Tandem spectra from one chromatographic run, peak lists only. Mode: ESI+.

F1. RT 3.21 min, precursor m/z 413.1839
- STRONG (>10%): 213.0763 223.0938 309.1283 413.1782
- WEAK (<10%): 151.0751 329.1852 352.1586 352.2826 411.1785 411.2271

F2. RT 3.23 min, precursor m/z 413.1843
- STRONG (>10%): 123.0828 147.1165 203.1050 223.0914 235.1310 245.1180 288.9563 309.1308 310.1312 313.1826

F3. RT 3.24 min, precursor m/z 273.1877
- STRONG (>10%): 128.0603 159.0887 171.0806 203.1001 212.1083 215.1426 226.1463 255.1720 271.1180 271.1866

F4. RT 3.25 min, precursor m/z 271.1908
- STRONG (>10%): 157.0741 171.0849 201.0822 237.0990 271.1871
- WEAK (<10%): 142.0815 204.1157 211.0999 212.1055 269.1440

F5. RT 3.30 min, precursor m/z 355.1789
- STRONG (>10%): 171.0817 251.1184 273.1392 287.1830 293.1382 295.1429 299.2083 313.1848 335.2078 353.1702

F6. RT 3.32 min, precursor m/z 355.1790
- STRONG (>10%): 99.0800 137.0596 189.0829 222.1162 223.1496 233.0986 251.1235 275.1335 353.1135 353.1719

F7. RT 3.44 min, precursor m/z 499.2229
- STRONG (>10%): 128.0489 211.0371 309.1327 318.2000 328.1025 351.1357 385.1381 395.1660 406.2288 497.2445

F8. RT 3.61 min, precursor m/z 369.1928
- STRONG (>10%): 135.1208 151.0725 183.0872 193.1217 218.0769 225.0546 228.1387 301.2114 321.7171 367.2041

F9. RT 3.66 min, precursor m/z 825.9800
- STRONG (>10%): 143.0817 182.9703 247.8766 249.1221 264.9461 374.1101 379.2434 417.2325 693.9653 718.2930

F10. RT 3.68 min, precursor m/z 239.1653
- STRONG (>10%): 123.0760 139.0751 162.9709 177.1619 180.9830 181.1308 220.1104 223.1680 237.1495 239.1627

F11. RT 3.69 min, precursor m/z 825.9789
- STRONG (>10%): 263.9040 357.1727 401.2391 409.2182 411.1893 470.1465 471.1784 555.2936 667.9489 693.9332

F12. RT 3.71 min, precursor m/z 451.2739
- STRONG (>10%): 239.1604 363.1777
- WEAK (<10%): 114.0540 147.0922 162.9633 241.0798 278.1885 279.1601 433.2494 449.2955

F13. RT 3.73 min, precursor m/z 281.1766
- STRONG (>10%): 121.0628 207.0996 239.1621 240.1638 281.1727
- WEAK (<10%): 111.0391 208.1019 236.1772 247.1628 263.1584

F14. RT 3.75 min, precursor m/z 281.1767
- STRONG (>10%): 121.0622 207.0980 239.1615 240.1660
- WEAK (<10%): 109.1014 166.0933 208.1011 241.1707 275.1100 279.1231

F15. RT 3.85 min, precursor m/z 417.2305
- STRONG (>10%): 119.0859 135.0815 147.0735 149.0270 205.0833 241.1424 245.1069 403.1896 415.2109 417.2261

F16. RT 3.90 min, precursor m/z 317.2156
- STRONG (>10%): 239.1607 240.1644
- WEAK (<10%): 101.0021 105.0695 145.0145 274.1834 299.2010 300.0895 315.1879 315.2217

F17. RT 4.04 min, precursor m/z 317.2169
- STRONG (>10%): 133.1017 184.1174 203.1100 239.1616 315.2243
- WEAK (<10%): 123.0914 134.0770 185.1572 191.1443 271.2010

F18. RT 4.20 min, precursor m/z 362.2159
- STRONG (>10%): 157.0999 192.8700 218.1002 225.1663 239.0946 281.1890 285.0649 299.1988 306.1367 360.2203

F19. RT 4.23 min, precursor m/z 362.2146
- STRONG (>10%): 105.0691 155.0859 165.1273 206.1276 282.1891 289.0877 299.1974 345.2495 359.2114 360.2130

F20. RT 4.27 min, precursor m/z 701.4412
- STRONG (>10%): 284.0510 330.2072 362.2075 363.2099 530.3215
- WEAK (<10%): 161.0937 304.0674 364.2149 394.2679 642.1708

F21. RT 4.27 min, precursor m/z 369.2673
- STRONG (>10%): 98.0307 211.1380 225.1467 254.1862 289.9376 290.0765 295.1879 296.1896 313.1733 351.2464

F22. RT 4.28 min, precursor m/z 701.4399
- STRONG (>10%): 359.2178 362.2090 363.2143 364.2119 658.3444
- WEAK (<10%): 287.1014 287.1418 360.2407 441.1350 585.8001

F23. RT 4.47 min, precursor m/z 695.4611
- STRONG (>10%): 325.2029 359.2197 360.2211
- WEAK (<10%): 158.9562 248.1835 267.1045 271.1299 356.6949 358.2075 395.2325

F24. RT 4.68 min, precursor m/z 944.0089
- STRONG (>10%): 133.9894 578.1326 591.8994 619.6266 765.1269 767.3029 782.2875 783.0503 902.1254 940.9706

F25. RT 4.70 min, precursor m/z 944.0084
- STRONG (>10%): 125.0309 397.1140 410.1402 546.2181 593.2654 739.4448 775.4335 784.5211 843.1259 861.0419

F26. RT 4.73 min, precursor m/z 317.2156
- STRONG (>10%): 231.1301 238.1506 239.1648 252.1655 292.0660 299.2019 300.2083 301.0831 315.1954 315.2257

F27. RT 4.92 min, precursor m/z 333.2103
- STRONG (>10%): 133.0648 205.1181 206.1283 207.0988 217.0804 229.0787 246.1592 287.1618 313.1732 331.1896

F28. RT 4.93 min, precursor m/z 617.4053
- STRONG (>10%): 207.0997 217.0845 229.0849 309.2018 331.1836 332.1837 333.2029 447.2879
- WEAK (<10%): 287.1611 313.1720

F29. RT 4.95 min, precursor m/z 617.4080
- STRONG (>10%): 207.0977 246.1579 287.1621 309.2036 310.1984 331.1822 332.1811 333.2038 334.2008 349.1652

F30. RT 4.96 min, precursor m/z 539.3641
- STRONG (>10%): 155.1047 251.1969 325.1615 480.4799 489.4904 498.4940 498.9948 507.4970 509.9995 537.3086

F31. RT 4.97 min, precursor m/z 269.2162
- STRONG (>10%): 93.0673 125.0975 141.1277 155.1065 156.1102 215.1771 223.2041 233.1917 251.2004 252.2021

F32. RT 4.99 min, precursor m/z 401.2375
- STRONG (>10%): 133.1039 147.1137 157.0973 160.0495 241.0803 271.1266 283.2061 296.2950 315.1889 363.0335

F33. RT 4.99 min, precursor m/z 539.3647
- STRONG (>10%): 193.0834 269.1027 287.1113 325.1596 326.1688 489.5053 498.4861 507.4985 507.9938 508.4920

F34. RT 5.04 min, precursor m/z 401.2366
- STRONG (>10%): 105.0690 197.0827 200.0272 229.0752 265.1905 287.1855 321.1350 348.2285 382.2086 399.2694

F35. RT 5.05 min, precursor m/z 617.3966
- STRONG (>10%): 207.0983 229.0765 287.1568 309.2035 310.2068 315.1887 331.1830 333.2000 334.2063 349.1675

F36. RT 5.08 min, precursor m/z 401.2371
- STRONG (>10%): 201.1547 229.0801 233.1101 247.0792 261.2304 289.0943 298.1310 331.1805 393.1581 399.2388

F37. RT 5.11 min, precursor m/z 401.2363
- STRONG (>10%): 143.0888 155.1850 192.1520 235.1481 305.2137 314.1618 323.1283 329.1736 354.1910 354.9756

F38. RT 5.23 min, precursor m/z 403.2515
- STRONG (>10%): 145.1050 147.0823 163.1409 175.0199 188.9212 253.1935 361.2365 401.1416 401.2213 401.2931

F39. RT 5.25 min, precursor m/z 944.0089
- STRONG (>10%): 219.1298 226.9584 256.1440 315.1959 336.2487 438.1342 504.1614 586.2668 735.8069 809.0754

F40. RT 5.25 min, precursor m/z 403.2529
- STRONG (>10%): 109.1012 113.9709 143.0815 161.0404 219.1033 219.1298 237.1044 275.2085 291.1178 401.2294

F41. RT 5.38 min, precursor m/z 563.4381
- STRONG (>10%): 293.2075 294.2100 295.2264 359.2176
- WEAK (<10%): 174.0366 213.0711 336.2484 379.0453 503.3129 519.5012

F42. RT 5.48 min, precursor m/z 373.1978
- STRONG (>10%): 293.2073 294.2121 355.1761 373.1926
- WEAK (<10%): 205.0175 245.1641 279.2181 285.1126 291.6989 335.2346

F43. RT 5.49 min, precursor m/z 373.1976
- STRONG (>10%): 293.2075 294.2120 371.1640 373.1962
- WEAK (<10%): 119.0859 193.0855 218.1177 294.2504 333.1501 371.2273

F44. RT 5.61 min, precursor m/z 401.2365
- STRONG (>10%): 230.1992 239.1376 283.2565 289.1112 323.1783 342.2013 353.1742 380.1893 381.1367 398.2889

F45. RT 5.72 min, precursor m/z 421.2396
- STRONG (>10%): 146.9822 321.1406 385.2340 419.2762
- WEAK (<10%): 168.0890 343.1282 356.1649 362.2338 386.2338 406.2398

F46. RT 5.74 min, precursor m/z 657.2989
- STRONG (>10%): 339.2483 340.2520 587.2029
- WEAK (<10%): 93.0606 209.0780 317.2166 341.2580 343.1884 374.8914 545.2103

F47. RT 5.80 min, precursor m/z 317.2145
- STRONG (>10%): 93.0702 105.0709 145.1002 147.1281 189.1264 215.1472 281.0666 301.2110 315.1837 315.2222

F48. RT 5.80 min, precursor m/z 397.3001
- STRONG (>10%): 98.0266 199.0730 200.0722 221.0933 283.1908 295.1894 299.1588 317.2080 318.2093 323.2191

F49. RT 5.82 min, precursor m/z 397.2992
- STRONG (>10%): 98.0311 211.1347 254.1944 269.1748 283.1859 295.1851 296.1934 299.1579 317.2088 379.2799

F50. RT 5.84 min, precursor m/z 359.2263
- STRONG (>10%): 189.0875 193.0787 229.0787 230.1269 231.1329 259.1273 271.1306 299.1586 300.1613 357.2025

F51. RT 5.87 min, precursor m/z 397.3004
- STRONG (>10%): 295.1869 296.1883 379.2774
- WEAK (<10%): 231.0789 253.1811 269.1706 283.1862 317.2069 380.2822 395.2724

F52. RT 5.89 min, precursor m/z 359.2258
- STRONG (>10%): 189.0885 230.1273 231.1315 271.1319 341.2083
- WEAK (<10%): 135.0795 229.1186 232.1333 265.2520 272.1329

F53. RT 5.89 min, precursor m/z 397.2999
- STRONG (>10%): 132.9821 139.0792 254.0585 283.1868 295.1877 296.1919 317.2032 347.0554 379.2897 394.3225

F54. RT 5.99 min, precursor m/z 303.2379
- STRONG (>10%): 117.0710 145.1003 161.1324 183.1156 187.1121 205.1218 267.2072 283.2075 285.2209 301.2146

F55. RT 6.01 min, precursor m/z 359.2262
- STRONG (>10%): 179.8844 189.0908 193.0825 215.1676 271.1298 301.0862 318.2401 338.1668 341.2104 357.2181

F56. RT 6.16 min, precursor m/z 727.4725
- STRONG (>10%): 139.1123 226.9523 307.1773 336.2371 337.1903 393.1141 413.2814 423.2410 617.2106 723.5333

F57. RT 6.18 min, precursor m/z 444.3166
- STRONG (>10%): 107.9723 116.0132 122.0995 173.0856 173.1187 313.0229 339.2333 441.2610 441.7649 442.2634

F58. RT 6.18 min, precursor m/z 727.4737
- STRONG (>10%): 390.2567 401.9549 405.2975 411.1158 472.9633 477.0579 480.2320 576.2241 618.2346 723.5211

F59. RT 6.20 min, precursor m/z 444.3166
- STRONG (>10%): 137.0590 150.1390 265.1010 270.1833 320.1901 360.2362 441.2624 441.7634 442.2626 442.7658

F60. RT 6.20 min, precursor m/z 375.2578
- STRONG (>10%): 131.0043 139.1146 143.0814 174.9855 193.0465 227.2041 255.0683 301.1425 305.1714 335.1905

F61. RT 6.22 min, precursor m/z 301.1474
- STRONG (>10%): 91.0550 105.0700 143.0828 145.1013 173.0986 175.1503 201.1265 201.1614 267.2092 285.2211

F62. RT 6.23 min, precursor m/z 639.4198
- STRONG (>10%): 191.0714 197.1355 209.1095 246.0745 301.1412 302.1431 309.2246 359.2209 361.2332 441.2052

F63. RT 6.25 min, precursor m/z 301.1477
- STRONG (>10%): 119.0858 131.0849 157.1021 175.1501 183.1156 215.1373 241.1905 245.0770 267.2126 283.2048

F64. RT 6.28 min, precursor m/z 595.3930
- STRONG (>10%): 317.1136 319.2218 595.3857
- WEAK (<10%): 215.0975 261.0563 301.1384 317.2080 383.2216 429.3882 585.2837

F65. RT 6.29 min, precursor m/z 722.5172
- STRONG (>10%): 113.1014 245.1232 268.9645 301.1345 341.2012 375.2533 380.2858 391.2144 547.6649 655.3240

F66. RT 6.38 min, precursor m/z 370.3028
- STRONG (>10%): 121.0650 165.0900 227.1272 228.1323 305.2084
- WEAK (<10%): 127.1447 175.0222 227.1890 229.1280 288.2351

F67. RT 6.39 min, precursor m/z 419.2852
- STRONG (>10%): 138.0936 185.1195 241.0737 283.2009 293.1309 301.2179 317.1689 329.2505 359.2198 387.2518

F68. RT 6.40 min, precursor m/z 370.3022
- STRONG (>10%): 121.0644 165.0945 227.1273 228.1278 305.2103
- WEAK (<10%): 92.0801 166.0911 183.0989 227.2180 243.2074

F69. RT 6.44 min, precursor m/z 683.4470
- STRONG (>10%): 375.2486 376.2523
- WEAK (<10%): 155.0058 262.0667 344.2282 365.2011 377.2553 598.2794 666.4146 679.4814

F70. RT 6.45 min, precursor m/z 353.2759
- STRONG (>10%): 121.0644 139.0797 165.0896 183.1077 209.1179 227.1274
- WEAK (<10%): 203.0271 228.1295 350.7270 351.2161

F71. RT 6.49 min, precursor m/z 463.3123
- STRONG (>10%): 171.0586 219.0941 254.9600 346.3028 359.1828 368.2043 375.2368 383.2212 397.2163 461.3712

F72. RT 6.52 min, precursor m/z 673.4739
- STRONG (>10%): 359.2158 361.2386 375.2496 376.2521
- WEAK (<10%): 68.0013 177.1666 207.1511 229.0789 351.2497 377.2611

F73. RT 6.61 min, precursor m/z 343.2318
- STRONG (>10%): 95.1144 149.1334 219.1117 281.1662 301.1307 305.1304 309.1683 327.2041 341.2091 341.2664

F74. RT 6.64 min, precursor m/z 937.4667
- STRONG (>10%): 375.2512 376.2538 585.1960
- WEAK (<10%): 174.0677 203.0696 367.2196 399.0349 545.2684 566.2867 824.3555

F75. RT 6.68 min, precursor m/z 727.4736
- STRONG (>10%): 375.2501 376.2533
- WEAK (<10%): 135.0014 147.9376 249.1147 377.2587 524.8754 685.4292 709.7338 725.4423

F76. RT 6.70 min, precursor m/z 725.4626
- STRONG (>10%): 331.2242 375.2507 376.2512
- WEAK (<10%): 176.1220 196.1752 220.1055 365.2086 377.2493 472.9322 722.4940

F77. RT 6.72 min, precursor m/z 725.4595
- STRONG (>10%): 228.0625 331.2171 332.2306 360.1563 375.2497 376.2444 413.2726 417.1860 612.3557 723.5136

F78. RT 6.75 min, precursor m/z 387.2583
- STRONG (>10%): 171.0976 257.1094 305.2091 331.2138 341.1996 361.9185 383.2209 385.1756 385.2325 385.2883

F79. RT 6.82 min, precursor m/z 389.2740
- STRONG (>10%): 146.0700 158.1038 229.8726 261.1622 330.8611 331.2268 380.2077 386.2927 387.2473 387.2952

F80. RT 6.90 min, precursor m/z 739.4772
- STRONG (>10%): 234.1103 309.1991 310.2130 389.2681 515.3148 612.3621 613.3680 614.3705 626.3778
- WEAK (<10%): 674.9293

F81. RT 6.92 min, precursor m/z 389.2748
- STRONG (>10%): 309.2029 310.2086 387.2505
- WEAK (<10%): 129.0910 164.0672 213.1956 247.1525 249.1040 289.1364 371.1745

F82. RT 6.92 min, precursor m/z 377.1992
- STRONG (>10%): 309.2031 310.2068 375.2507
- WEAK (<10%): 111.1169 201.0752 239.0896 271.1850 306.6888 309.1229 311.2189

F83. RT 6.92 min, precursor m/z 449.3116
- STRONG (>10%): 215.0585 271.1723 306.1940 306.6956 307.2001 315.1991 325.1659 343.1773 413.2210 431.2312

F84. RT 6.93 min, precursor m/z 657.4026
- STRONG (>10%): 163.0265 215.0600 233.0704 309.2037 325.1710 343.1814 371.1732 372.1745 389.1848 390.1873

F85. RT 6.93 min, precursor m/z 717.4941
- STRONG (>10%): 166.1171 212.1292 220.1664 228.1587 297.2184 363.2072 389.2692 599.2659 689.4706 714.4553

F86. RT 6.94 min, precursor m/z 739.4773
- STRONG (>10%): 234.1101 288.1536 309.2056 612.3605 613.3636 614.3665 626.3754
- WEAK (<10%): 389.2619 515.3066 627.3691

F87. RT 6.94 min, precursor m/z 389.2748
- STRONG (>10%): 149.0250 309.2032 310.2042 387.2482
- WEAK (<10%): 212.1565 271.1752 311.2079 346.2399 357.6983 371.2888

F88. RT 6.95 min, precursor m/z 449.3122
- STRONG (>10%): 111.1169 215.0582 262.1676 306.1948 306.6964 315.2017 325.1646 343.1765 413.2214 431.2331

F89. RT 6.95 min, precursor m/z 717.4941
- STRONG (>10%): 194.1181 212.1324 228.1619 238.1808 297.2119 389.2640 470.3173 471.3151 689.4725 715.3577

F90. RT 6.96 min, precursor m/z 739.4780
- STRONG (>10%): 234.1088 288.1550 612.3611 613.3635 614.3645 626.3775
- WEAK (<10%): 309.2007 401.2386 515.3070 627.3832

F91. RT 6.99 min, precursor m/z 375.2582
- STRONG (>10%): 309.2028 310.2101
- WEAK (<10%): 127.0818 178.1666 237.1621 305.1640 311.2066 327.2076 329.1821 350.2321

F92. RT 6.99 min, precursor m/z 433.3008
- STRONG (>10%): 127.0033 133.0875 143.9657 226.9529 248.0386 311.2152 311.2966 312.2993 415.2578 430.3873

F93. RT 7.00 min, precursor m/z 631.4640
- STRONG (>10%): 345.2391 346.2391 349.1774
- WEAK (<10%): 231.9440 309.2012 310.2006 331.2158 350.1764 358.9903 493.8906

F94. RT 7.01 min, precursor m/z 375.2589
- STRONG (>10%): 197.1018 270.9785 309.2024 310.2103 331.9081 340.1785
- WEAK (<10%): 215.0594 265.0812 335.0736 372.0522

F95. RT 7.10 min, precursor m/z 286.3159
- STRONG (>10%): 111.1174 112.1193 153.0032 199.1696 200.1716 208.1006 263.2377 268.3008 284.2956 284.3284

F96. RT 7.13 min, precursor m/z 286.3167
- STRONG (>10%): 95.0505 111.1194 171.1160 199.1667 217.0165 229.2154 263.1731 268.2972 284.2851 284.3340

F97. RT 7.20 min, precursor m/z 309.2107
- STRONG (>10%): 136.9704 149.0218 169.1639 183.0721 221.1464 222.1508 265.0944 286.6996 293.9699 307.1875

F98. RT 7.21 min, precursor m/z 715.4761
- STRONG (>10%): 123.9847 175.1092 210.1266 275.1157 354.1466 361.2016 588.3587 589.3682 617.8977 712.4277

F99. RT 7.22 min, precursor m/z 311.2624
- STRONG (>10%): 309.2031
- WEAK (<10%): 164.1132 235.0004 269.0623 272.8822 279.7100 290.8560 293.2674 297.7145 303.9831

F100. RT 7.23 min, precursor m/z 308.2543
- STRONG (>10%): 164.1158 173.1239 186.0923 193.1211 197.2305 211.2059 225.2195 253.1774 297.7079 306.1534

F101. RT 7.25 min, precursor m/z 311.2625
- STRONG (>10%): 308.7484 309.2047
- WEAK (<10%): 182.1201 207.1004 241.1202 246.1744 253.1774 288.1877 289.6964 308.2490

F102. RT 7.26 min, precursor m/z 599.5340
- STRONG (>10%): 309.2031 311.2558 312.2610
- WEAK (<10%): 223.1367 310.2077 345.2447 352.2915 537.1573 596.3837 597.3175

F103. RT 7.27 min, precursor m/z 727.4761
- STRONG (>10%): 167.1252 212.1132 226.9490 253.0887 309.1895 406.2794 441.2959 600.3615 601.3602 614.3731

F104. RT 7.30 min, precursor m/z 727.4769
- STRONG (>10%): 107.9660 235.0980 298.9178 440.7578 593.0511 600.3596 601.3653 614.3732 714.3545 725.3911

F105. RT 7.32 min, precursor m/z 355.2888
- STRONG (>10%): 111.1163 117.0733 121.0615 220.9303 239.1833 252.0734 253.1552 288.9290 315.1566 353.2744

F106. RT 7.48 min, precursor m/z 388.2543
- STRONG (>10%): 112.1214 176.1060 194.1208 212.1421 262.1734 295.1209 302.1194 309.1965 319.2149 331.2668

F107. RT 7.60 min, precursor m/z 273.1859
- STRONG (>10%): 103.0772 135.0302 140.1048 212.2069 229.2155 230.2198 231.2215 248.2278 271.0822 271.1482

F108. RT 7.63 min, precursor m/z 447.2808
- STRONG (>10%): 99.0539 145.1217 215.0859 308.2386 310.1528 315.2028 379.2697 397.2644 401.2370 445.2714

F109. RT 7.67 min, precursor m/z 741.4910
- STRONG (>10%): 226.9500 234.1116 362.9384 363.2000 394.2909 599.2958 614.3742 615.3836 616.3815 616.4180

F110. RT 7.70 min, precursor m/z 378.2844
- STRONG (>10%): 107.9692 109.0659 266.2547 309.2083 324.2889 360.2623 361.2675 362.2647 375.2589 376.2553

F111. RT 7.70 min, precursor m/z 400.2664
- STRONG (>10%): 191.0086 192.0663 226.1586 227.1293 364.2793 365.2851 368.2087 379.2231 379.7274 380.2317

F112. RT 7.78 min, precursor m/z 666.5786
- STRONG (>10%): 325.2706 364.2815 365.2847
- WEAK (<10%): 198.1988 265.9571 300.9757 325.3208 326.2733 327.1486 519.2330

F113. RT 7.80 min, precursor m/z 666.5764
- STRONG (>10%): 325.2706 364.2808 365.2834
- WEAK (<10%): 160.9772 249.1090 326.2757 366.2839 367.1667 367.2862 551.8274

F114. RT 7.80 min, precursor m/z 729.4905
- STRONG (>10%): 234.1075 288.9315 368.3044 385.2346 390.8840 457.2421 501.1760 602.3761 603.3639 727.4540

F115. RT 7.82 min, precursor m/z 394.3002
- STRONG (>10%): 107.0900 186.8996 218.0910 293.2131 307.8753 318.1671 325.2671 326.2800 362.6655 369.1907

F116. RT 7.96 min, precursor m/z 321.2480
- STRONG (>10%): 113.0579 115.0392 167.0694 219.1354 238.9586 285.2186 302.9572 303.2286 304.2390 319.1393

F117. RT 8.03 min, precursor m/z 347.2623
- STRONG (>10%): 181.1571 192.1074 229.0135 249.1465 286.1505 315.2270 316.2279 330.2642 335.1102 345.2390

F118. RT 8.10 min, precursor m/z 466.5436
- STRONG (>10%): 65.9541 165.0656 258.8839 353.8808 400.4240 463.2106 463.2707 463.7666 464.2954 464.3378

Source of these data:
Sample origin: Cyanobacteria
Instrument: maXis
Preparation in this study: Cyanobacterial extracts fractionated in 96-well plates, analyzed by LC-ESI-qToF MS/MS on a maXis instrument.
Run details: method: LC-ESI-qToF MS/MS, maXis
Dataset: Cyanobacteria
